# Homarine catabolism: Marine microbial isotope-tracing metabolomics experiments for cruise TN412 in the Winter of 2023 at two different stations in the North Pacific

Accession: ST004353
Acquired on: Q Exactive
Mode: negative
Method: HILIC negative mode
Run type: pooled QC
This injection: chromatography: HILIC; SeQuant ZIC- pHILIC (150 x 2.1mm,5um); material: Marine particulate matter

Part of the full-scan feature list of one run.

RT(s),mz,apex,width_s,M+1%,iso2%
699,123.901,6.7e4,53,-,-
699,318.096,6.3e4,10,-,-
699,157.050,4.2e4,20,-,-
699,107.049,2.9e4,18,-,-
700,88.039,1.3e5,9,-,-
700,171.006,7.0e4,10,-,-
700,113.023,3.9e4,16,-,-
700,96.959,3.2e4,12,-,-
700,195.051,5.3e4,14,-,-
700,61.004,5.3e4,9,-,-
700,406.903,4.5e4,29,-,-
701,210.932,2.4e5,10,-,-
701,212.938,9.8e4,12,-,-
701,288.909,6.6e4,10,-,-
701,61.027,5.9e4,23,-,-
701,235.954,5.7e4,18,-,-
701,192.951,5.2e4,10,-,-
701,150.937,4.7e4,15,-,-
701,168.050,3.7e4,13,-,-
701,234.932,3.4e4,8,-,-
701,167.057,3.2e4,24,-,-
701,113.060,2.6e4,8,-,-
702,286.912,1.5e5,9,-,-
702,155.946,1.5e5,10,-,-
702,310.902,1.2e5,9,-,-
702,165.040,1.1e5,13,-,-
702,134.972,7.3e4,10,-,-
702,170.996,6.9e4,21,-,-
702,209.934,6.5e4,10,-,-
702,283.630,3.7e4,104,-,-
703,93.033,1.6e5,58,-,-
703,292.892,1.2e5,7,-,-
703,78.966,9.2e4,9,-,-
703,77.968,9.0e4,12,-,-
703,154.061,7.8e4,12,-,-
703,252.931,6.2e4,13,-,-
703,233.924,5.8e4,9,-,-
703,143.034,4.4e4,11,-,-
703,116.949,3.7e4,11,-,-
703,195.906,2.8e4,9,-,-
704,174.954,2.2e5,10,-,-
704,194.940,1.7e5,8,-,-
704,194.906,1.4e5,18,-,-
704,96.984,8.4e4,16,-,-
704,283.638,4.6e4,217,-,-
704,235.122,3.7e4,8,-,-
704,156.954,3.3e4,5,-,-
705,156.943,1.3e5,13,-,-
705,152.970,6.2e4,14,-,-
705,143.071,3.7e4,36,-,-
706,283.265,1.5e5,101,-,-
706,171.138,5.2e4,22,-,-
706,151.039,4.8e4,57,-,-
706,341.110,3.9e4,8,-,-
706,199.170,2.8e4,8,-,-
707,84.008,6.9e4,74,-,-
707,126.002,6.4e4,11,-,-
707,142.962,4.8e4,24,-,-
707,157.011,4.1e4,22,-,-
707,212.876,3.2e4,17,-,-
708,61.027,6.4e4,27,-,-
708,127.025,4.9e4,12,-,-
708,74.024,3.5e4,18,-,-
709,79.956,8.2e4,12,-,-
710,109.040,1.6e5,10,-,-
710,132.056,1.5e5,15,-,-
710,83.024,1.3e5,12,-,-
710,145.051,6.9e4,9,-,-
710,121.051,6.8e4,7,-,-
710,163.061,5.3e4,15,-,-
710,136.051,5.1e4,7,-,-
710,92.024,4.7e4,12,-,-
710,192.972,3.1e4,9,-,-
710,171.066,2.6e4,15,-,-
711,72.008,3.3e4,12,-,-
712,133.051,4.9e4,9,-,-
712,68.013,4.7e4,12,-,-
712,211.037,4.6e4,9,-,-
712,82.040,3.9e4,7,-,-
713,212.132,3.6e4,34,-,-
713,159.066,3.3e4,28,-,-
714,107.035,1.6e5,5,-,-
714,178.036,1.1e5,13,-,-
714,91.029,1.1e5,9,-,-
714,105.045,7.8e4,6,-,-
714,120.056,5.7e4,6,-,-
714,138.032,3.2e4,6,-,-
715,115.075,1.8e5,40,-,-
715,346.873,3.6e4,31,-,-
715,226.920,2.3e4,7,-,-
716,101.023,7.5e4,56,-,-
716,215.010,2.8e4,8,-,-
716,157.086,2.4e4,13,-,-
716,96.959,2.1e4,5,-,-
717,204.913,3.6e4,13,-,-
717,136.957,2.8e4,6,-,-
718,256.947,2.3e4,7,-,-
718,168.050,2.3e4,9,-,-
719,146.024,4.5e4,69,-,-
719,112.985,3.2e4,29,-,-
719,239.113,2.1e4,12,-,-
720,156.939,4.4e4,71,-,-
720,187.061,3.5e4,10,-,-
720,211.278,3.7e4,56,-,-
720,280.104,3.7e4,10,-,-
720,114.934,3.0e4,9,-,-
722,276.103,9.7e4,13,-,-
722,329.035,7.2e4,13,-,-
722,127.050,3.9e4,15,-,-
722,199.170,2.5e4,10,-,-
722,339.905,4.6e4,72,-,-
722,168.015,3.9e4,10,-,-
722,127.039,2.0e4,9,-,-
723,61.017,1.5e5,8,-,-
723,167.043,5.0e4,15,-,-
723,212.132,4.1e4,10,-,-
723,305.029,2.9e4,8,-,-
724,146.058,5.1e4,13,-,-
724,191.056,4.4e4,12,-,-
724,146.064,3.6e4,13,-,-
724,185.041,2.9e4,6,-,-
725,188.939,4.0e4,19,-,-
726,289.055,1.3e5,11,-,-
726,289.042,9.0e4,13,-,-
726,86.024,3.8e4,18,-,-
726,331.115,3.8e4,9,-,-
726,93.017,3.7e4,34,-,-
727,249.970,1.0e5,67,-,-
727,117.091,7.1e4,39,-,-
727,195.051,5.5e4,18,-,-
727,128.034,4.8e4,14,-,-
728,116.959,4.5e4,58,-,-
728,88.003,3.4e4,6,-,-
728,406.903,2.7e4,10,-,-
729,141.001,8.4e4,103,-,-
729,143.071,3.4e4,7,-,-
729,107.049,2.4e4,8,-,-
730,235.121,3.4e4,21,-,-
731,377.086,4.7e4,12,-,-
731,134.894,4.1e4,73,-,-
732,173.045,7.4e4,27,-,-
732,404.105,4.5e4,10,-,-
732,226.918,2.9e4,14,-,-
733,114.935,3.4e4,14,-,-
734,363.092,6.1e4,11,-,-
734,78.966,3.1e4,24,-,-
735,131.045,6.8e4,14,-,-
735,219.051,5.8e4,12,-,-
735,363.079,3.9e4,11,-,-
735,199.170,3.7e4,8,-,-
735,99.044,3.3e4,12,-,-
735,113.060,2.7e4,7,-,-
735,194.939,2.3e4,16,-,-
735,96.959,2.1e4,6,-,-
736,88.003,4.7e4,10,-,-
736,72.008,3.4e4,13,-,-
736,72.992,3.1e4,9,-,-
736,232.925,2.9e4,11,-,-
737,174.940,2.4e4,8,-,-
737,304.921,2.3e4,11,-,-
738,140.965,2.1e5,40,-,-
738,180.958,1.7e5,35,-,-
738,206.952,4.3e4,33,-,-
738,175.061,2.8e4,24,-,-
738,166.028,2.8e4,5,-,-
739,133.984,9.7e4,31,-,-
739,162.959,4.9e4,59,-,-
739,173.977,3.4e4,18,-,-
739,215.010,3.4e4,20,-,-
739,204.913,3.2e4,22,-,-
739,268.071,2.8e4,7,-,-
740,107.035,2.2e5,7,-,-
740,91.029,1.1e5,5,-,-
740,109.040,9.0e4,9,-,-
740,157.051,6.4e4,5,-,-
740,167.057,4.3e4,44,-,-
740,61.006,3.6e4,8,-,-
741,214.934,4.3e4,30,-,-
741,174.974,3.8e4,15,-,-
742,238.949,8.0e4,28,-,-
742,256.947,3.2e4,13,-,-
744,246.930,6.3e4,24,-,-
744,129.055,5.2e4,100,-,-
744,141.966,3.4e4,34,-,-
744,191.975,3.2e4,16,-,-
744,199.170,2.9e4,16,-,-
747,198.956,6.1e4,36,-,-
747,151.039,4.6e4,9,-,-
747,99.044,3.6e4,14,-,-
748,212.132,3.6e4,22,-,-
748,143.071,2.7e4,12,-,-
749,190.974,6.8e4,32,-,-
749,346.056,6.6e4,13,-,-
749,192.972,3.4e4,24,-,-
749,264.928,2.8e4,10,-,-
749,123.874,2.3e4,18,-,-
749,123.828,2.0e4,11,-,-
750,135.970,4.3e4,125,-,-
750,272.924,2.8e4,19,-,-
752,144.014,6.1e4,10,-,-
753,104.034,2.2e5,10,-,-
753,142.962,4.1e4,28,-,-
753,202.006,3.8e4,7,-,-
753,136.957,3.1e4,6,-,-
753,241.999,2.5e4,9,-,-
753,133.032,1.6e4,8,-,-
753,74.024,8.8e4,14,-,-
753,188.939,4.1e4,24,-,-
753,280.906,4.1e4,21,-,-
753,239.140,3.1e4,9,-,-
754,256.947,3.7e4,10,-,-
755,188.056,4.5e4,10,-,-
755,173.977,3.4e4,8,-,-
756,214.048,1.1e5,11,-,-
756,80.011,2.9e4,34,-,-
757,145.050,1.1e5,11,-,-
757,174.889,4.7e4,9,-,-
758,284.268,2.7e4,10,-,-
758,86.024,2.7e4,14,-,-
759,96.984,2.3e4,18,-,-
760,161.045,1.0e5,19,-,-
760,235.121,3.4e4,24,-,-
760,212.876,3.0e4,58,-,-
760,226.915,2.6e4,20,-,-
761,61.027,5.9e4,19,-,-
761,151.039,3.0e4,10,-,-
761,215.010,2.4e4,12,-,-
762,71.013,5.5e4,21,-,-
762,284.010,3.6e4,16,-,-
764,148.051,6.8e4,8,-,-
764,99.044,3.0e4,27,-,-
765,103.998,2.3e5,64,-,-
765,315.069,8.6e4,8,-,-
765,61.004,7.9e4,11,-,-
765,406.903,4.7e4,17,-,-
765,114.934,4.1e4,18,-,-
766,151.056,1.2e5,7,-,-
766,150.052,9.9e4,7,-,-
766,150.059,7.8e4,10,-,-
766,107.065,7.4e4,10,-,-
766,129.018,4.1e4,11,-,-
766,188.023,3.9e4,13,-,-
766,321.083,3.7e4,5,-,-
766,184.002,3.5e4,12,-,-
767,93.033,1.7e5,62,-,-
767,65.013,1.4e5,6,-,-
767,149.055,1.0e5,7,-,-
767,315.081,9.0e4,7,-,-
767,133.051,7.7e4,7,-,-
767,202.003,7.6e4,9,-,-
767,337.051,6.5e4,8,-,-
767,86.024,4.8e4,11,-,-
767,157.050,4.7e4,16,-,-
767,169.024,3.1e4,13,-,-
768,186.025,2.2e5,12,-,-
768,61.017,1.5e5,4,-,-
768,214.080,1.3e5,137,-,-
768,226.018,1.1e5,15,-,-
768,134.048,8.1e4,7,-,-
768,208.020,5.8e4,12,-,-
768,244.017,5.7e4,14,-,-
768,129.031,4.8e4,7,-,-
768,291.990,4.0e4,13,-,-
768,112.998,3.4e4,17,-,-
768,123.870,2.6e4,36,-,-
768,194.997,8.7e4,10,-,-
768,61.036,7.0e4,7,-,-
768,103.052,5.0e4,10,-,-
768,212.017,4.3e4,113,-,-
768,96.959,3.3e4,37,-,-
768,192.039,2.9e4,8,-,-
769,61.017,7.1e4,14,-,-
769,131.082,5.1e4,10,-,-
769,174.088,4.6e4,10,-,-
769,157.011,3.6e4,52,-,-
771,181.014,9.4e4,12,-,-
771,88.003,3.2e4,12,-,-
772,141.966,3.3e4,12,-,-
772,137.024,2.9e4,7,-,-
774,131.034,1.4e5,15,-,-
774,148.112,3.7e4,93,-,-
775,80.011,3.5e4,20,-,-
775,114.935,3.2e4,11,-,-
775,222.915,1.9e4,8,-,-
775,184.938,1.9e4,6,-,-
776,211.278,3.0e4,43,-,-
776,99.925,2.7e4,9,-,-
777,160.061,3.7e4,4,-,-
777,166.957,3.0e4,29,-,-
779,135.944,1.1e5,39,-,-
779,147.029,9.5e4,22,-,-
779,72.008,3.7e4,35,-,-
779,191.975,3.1e4,8,-,-
779,93.017,2.7e4,23,-,-
781,154.011,6.6e4,11,-,-
781,157.086,2.0e4,10,-,-
782,83.024,1.4e5,4,-,-
782,109.040,1.3e5,7,-,-
782,91.029,1.1e5,5,-,-
782,172.010,7.8e4,9,-,-
782,133.026,2.9e4,8,-,-
782,194.004,2.8e4,6,-,-
783,212.002,3.4e4,10,-,-
783,230.001,3.2e4,7,-,-
783,143.070,3.2e4,7,-,-
783,226.914,2.3e4,8,-,-
784,341.109,4.2e4,16,-,-
784,174.941,3.3e4,16,-,-
784,284.268,2.6e4,11,-,-
784,133.032,2.6e4,9,-,-
785,61.017,1.3e5,6,-,-
785,88.039,5.1e4,10,-,-
785,159.029,3.6e4,21,-,-
787,112.985,3.0e4,22,-,-
789,212.132,4.0e4,53,-,-
791,61.017,1.4e5,9,-,-
791,182.955,3.4e4,49,-,-
792,262.904,3.1e4,18,-,-
792,80.974,3.0e4,10,-,-
792,215.010,2.5e4,7,-,-
792,146.965,2.3e4,6,-,-
793,198.956,8.1e4,38,-,-
793,61.027,5.7e4,20,-,-
794,188.939,4.8e4,33,-,-
795,141.965,3.9e4,18,-,-
795,312.902,3.8e4,10,-,-
795,272.924,3.2e4,11,-,-
795,138.941,2.9e4,22,-,-
795,150.959,1.9e4,8,-,-
796,206.937,3.5e4,11,-,-
796,338.895,2.4e4,10,-,-
797,103.998,2.2e5,34,-,-
797,61.004,5.9e4,13,-,-
797,339.905,3.3e4,12,-,-
798,256.947,6.2e4,58,-,-
798,96.959,3.4e4,10,-,-
798,304.921,3.0e4,24,-,-
799,80.011,3.4e4,12,-,-
799,107.049,2.8e4,17,-,-
799,196.932,2.6e4,7,-,-
800,129.018,6.3e4,18,-,-
800,171.006,5.3e4,9,-,-
801,91.021,1.8e5,187,-,-
803,87.019,2.4e4,8,-,-
804,61.036,7.5e4,28,-,-
804,61.027,6.5e4,13,-,-
804,199.170,2.6e4,7,-,-
805,283.629,3.2e4,5,-,-
806,91.029,1.7e5,6,-,-
806,132.056,1.6e5,7,-,-
806,65.013,1.4e5,4,-,-
806,76.990,1.3e5,214,-,-
806,92.024,9.7e4,6,-,-
806,165.019,8.9e4,15,-,-
806,86.024,4.2e4,27,-,-
806,157.011,3.2e4,13,-,-
806,165.040,2.3e4,8,-,-
807,141.001,7.9e4,54,-,-
807,61.005,5.0e4,9,-,-
807,215.010,3.1e4,15,-,-
807,99.008,3.0e4,7,-,-
807,114.935,2.6e4,5,-,-
808,170.996,2.4e4,7,-,-
809,148.112,3.4e4,6,-,-
809,323.029,3.2e4,8,-,-
810,133.984,9.2e4,57,-,-
810,181.958,2.7e4,6,-,-
810,239.949,2.2e4,8,-,-
811,214.082,1.2e5,7,-,-
811,74.024,2.8e4,12,-,-
811,93.008,2.4e4,7,-,-
812,169.098,5.7e4,91,-,-
812,206.937,2.8e4,16,-,-
814,146.024,4.5e4,5,-,-
817,167.997,3.1e4,5,-,-
818,106.040,2.5e5,4,-,-
818,145.013,1.1e5,9,-,-
819,95.975,3.6e4,21,-,-
819,101.023,9.2e4,16,-,-
820,89.023,1.5e5,10,-,-
820,177.040,1.1e5,11,-,-
820,112.998,9.0e4,5,-,-
820,61.027,8.0e4,32,-,-
820,154.995,4.5e4,9,-,-
821,93.019,5.9e4,8,-,-
822,138.019,5.0e4,27,-,-
822,172.994,4.9e4,8,-,-
822,159.029,4.1e4,22,-,-
822,87.019,2.8e4,6,-,-
823,212.018,4.4e4,63,-,-
823,95.024,3.3e4,22,-,-
824,115.075,1.7e5,140,-,-
824,82.960,6.6e4,21,-,-
824,72.008,4.6e4,12,-,-
824,114.935,4.2e4,22,-,-
824,204.913,3.2e4,5,-,-
824,228.070,2.9e4,16,-,-
825,87.044,2.2e5,221,-,-
825,214.080,1.1e5,13,-,-
825,96.008,4.6e4,28,-,-
